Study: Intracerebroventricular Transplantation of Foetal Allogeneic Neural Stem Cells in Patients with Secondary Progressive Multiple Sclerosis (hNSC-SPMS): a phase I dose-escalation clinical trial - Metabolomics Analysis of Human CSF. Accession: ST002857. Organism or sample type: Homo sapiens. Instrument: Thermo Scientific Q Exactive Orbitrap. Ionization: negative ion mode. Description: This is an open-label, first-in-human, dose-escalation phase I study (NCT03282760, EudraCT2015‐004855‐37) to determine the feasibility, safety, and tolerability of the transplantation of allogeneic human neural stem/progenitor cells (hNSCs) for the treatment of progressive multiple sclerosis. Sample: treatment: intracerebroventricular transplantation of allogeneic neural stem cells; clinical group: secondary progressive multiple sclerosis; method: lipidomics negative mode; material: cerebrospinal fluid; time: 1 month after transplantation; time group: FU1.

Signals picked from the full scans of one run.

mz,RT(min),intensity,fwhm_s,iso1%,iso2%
165.102,4.46,8.0e3,7,-,-
412.162,4.47,4.9e4,36,-,-
447.135,4.47,1.9e4,62,-,-
574.110,4.47,1.3e4,14,-,-
126.055,4.47,9.2e3,11,-,-
279.164,4.47,9.2e3,24,-,-
202.108,4.47,8.4e3,4,-,-
211.953,4.48,2.3e4,59,-,-
152.936,4.48,2.1e4,31,-,-
177.967,4.48,1.3e4,33,-,-
290.969,4.48,1.2e4,28,-,-
373.063,4.48,1.0e4,14,-,-
232.061,4.48,8.4e3,3,-,-
203.990,4.48,8.4e3,3,-,-
325.185,4.48,8.8e4,65,-,-
422.191,4.48,1.9e4,59,-,-
311.169,4.49,9.0e4,72,-,-
761.391,4.49,1.8e4,50,-,-
535.411,4.49,1.4e4,4,-,-
289.033,4.49,1.1e4,18,-,-
454.209,4.50,1.2e4,16,-,-
209.093,4.50,9.9e3,13,-,-
283.228,4.50,7.8e3,5,-,-
489.250,4.51,2.7e4,34,-,-
463.235,4.51,2.4e4,27,-,-
237.950,4.51,1.0e4,23,-,-
615.297,4.51,9.0e3,9,-,-
243.899,4.51,4.7e4,26,-,-
511.234,4.51,2.2e4,53,-,-
479.256,4.51,1.5e4,42,-,-
167.834,4.51,1.3e4,44,-,-
677.289,4.51,6.9e3,2,-,-
239.159,4.52,1.3e4,52,-,-
198.839,4.52,1.1e4,9,-,-
145.086,4.52,8.3e3,3,-,-
146.081,4.52,8.3e3,10,-,-
367.358,4.52,7.4e3,3,-,-
397.245,4.53,1.5e4,62,-,-
195.969,4.53,1.3e4,64,-,-
199.108,4.53,8.4e3,6,-,-
